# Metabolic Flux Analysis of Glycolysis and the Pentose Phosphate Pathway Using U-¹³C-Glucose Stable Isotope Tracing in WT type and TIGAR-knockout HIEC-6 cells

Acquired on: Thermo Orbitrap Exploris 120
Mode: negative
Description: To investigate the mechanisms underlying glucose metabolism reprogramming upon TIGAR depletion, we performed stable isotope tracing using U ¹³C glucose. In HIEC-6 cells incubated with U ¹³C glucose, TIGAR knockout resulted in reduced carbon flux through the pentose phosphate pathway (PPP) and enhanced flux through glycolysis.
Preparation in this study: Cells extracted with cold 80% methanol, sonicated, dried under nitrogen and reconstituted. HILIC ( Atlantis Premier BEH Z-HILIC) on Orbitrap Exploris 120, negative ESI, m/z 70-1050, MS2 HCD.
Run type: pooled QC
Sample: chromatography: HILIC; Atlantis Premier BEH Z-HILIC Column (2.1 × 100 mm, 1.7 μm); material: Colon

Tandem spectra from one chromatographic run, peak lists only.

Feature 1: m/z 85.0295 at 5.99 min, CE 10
tall (>40%): m/z 85.0298
medium (10-40%): m/z 57.9935

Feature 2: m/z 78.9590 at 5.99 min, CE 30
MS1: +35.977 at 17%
tall (>40%): m/z 78.9591
short (<10%): m/z 78.9190

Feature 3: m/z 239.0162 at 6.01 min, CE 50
tall (>40%): m/z 59.0139	201.0716	202.0788	203.0871	223.0288
medium (10-40%): m/z 78.9594	116.9288	118.9275
short (<10%): m/z 74.9909	91.0226	99.9259	117.9293	142.9259	149.0103	176.8962	194.9074

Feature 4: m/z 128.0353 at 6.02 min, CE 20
tall (>40%): m/z 128.0353

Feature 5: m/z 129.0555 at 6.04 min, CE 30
tall (>40%): m/z 85.0299	129.0561
medium (10-40%): m/z 120.9010

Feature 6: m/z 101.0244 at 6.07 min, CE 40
tall (>40%): m/z 73.0292

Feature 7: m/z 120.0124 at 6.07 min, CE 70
tall (>40%): m/z 93.0208
medium (10-40%): m/z 66.0099
short (<10%): m/z 65.0146

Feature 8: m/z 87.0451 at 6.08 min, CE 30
tall (>40%): m/z 87.0453
medium (10-40%): m/z 57.4508	69.2961

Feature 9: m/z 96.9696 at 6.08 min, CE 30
tall (>40%): m/z 78.9591	96.9697

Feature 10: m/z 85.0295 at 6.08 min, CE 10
tall (>40%): m/z 84.9906	85.0043
medium (10-40%): m/z 84.9512	85.0294

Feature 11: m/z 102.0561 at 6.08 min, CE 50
tall (>40%): m/z 92.7738	102.0566

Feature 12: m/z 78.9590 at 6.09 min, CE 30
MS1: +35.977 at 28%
tall (>40%): m/z 78.9591
short (<10%): m/z 78.9190

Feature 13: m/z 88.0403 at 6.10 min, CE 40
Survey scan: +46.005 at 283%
tall (>40%): m/z 88.0404
short (<10%): m/z 58.9122

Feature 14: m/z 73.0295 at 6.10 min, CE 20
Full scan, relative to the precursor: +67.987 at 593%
tall (>40%): m/z 57.8691

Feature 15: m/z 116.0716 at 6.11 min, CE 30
tall (>40%): m/z 99.9259	116.0719

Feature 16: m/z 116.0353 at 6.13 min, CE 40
tall (>40%): m/z 99.9258

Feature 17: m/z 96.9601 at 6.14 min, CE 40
tall (>40%): m/z 96.9601
short (<10%): m/z 78.9591	79.9575

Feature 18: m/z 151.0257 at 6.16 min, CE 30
tall (>40%): m/z 65.1379	69.0605

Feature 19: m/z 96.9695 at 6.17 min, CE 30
tall (>40%): m/z 78.9591	96.9697
short (<10%): m/z 79.9577

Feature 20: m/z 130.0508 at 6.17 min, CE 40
tall (>40%): m/z 52.6751	104.9118

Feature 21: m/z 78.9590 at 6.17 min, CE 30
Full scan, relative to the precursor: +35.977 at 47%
tall (>40%): m/z 78.9591
short (<10%): m/z 78.9190	79.0177

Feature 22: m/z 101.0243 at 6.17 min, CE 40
tall (>40%): m/z 100.9462	101.0609
medium (10-40%): m/z 100.9268	100.9337
short (<10%): m/z 101.0246

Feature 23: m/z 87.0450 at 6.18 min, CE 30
tall (>40%): m/z 87.0454
medium (10-40%): m/z 56.3279	62.1256	70.2257	74.4843	83.3215

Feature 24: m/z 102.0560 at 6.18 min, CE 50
tall (>40%): m/z 101.9246	102.0559

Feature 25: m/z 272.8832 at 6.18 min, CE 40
tall (>40%): m/z 116.9286
medium (10-40%): m/z 272.8833
short (<10%): m/z 201.0715	202.0788	203.0868	236.8622	254.8718

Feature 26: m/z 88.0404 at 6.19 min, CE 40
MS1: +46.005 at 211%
tall (>40%): m/z 88.0404
short (<10%): m/z 74.5677

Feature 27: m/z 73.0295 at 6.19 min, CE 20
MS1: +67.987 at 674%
tall (>40%): m/z 58.7184	61.4601	66.4648

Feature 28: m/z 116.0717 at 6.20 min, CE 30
tall (>40%): m/z 99.9258	116.0718

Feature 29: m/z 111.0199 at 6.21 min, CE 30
tall (>40%): m/z 111.0199
short (<10%): m/z 105.0734

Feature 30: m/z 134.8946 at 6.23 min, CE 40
tall (>40%): m/z 134.8946
short (<10%): m/z 66.0097	93.0206	99.9257	108.0316
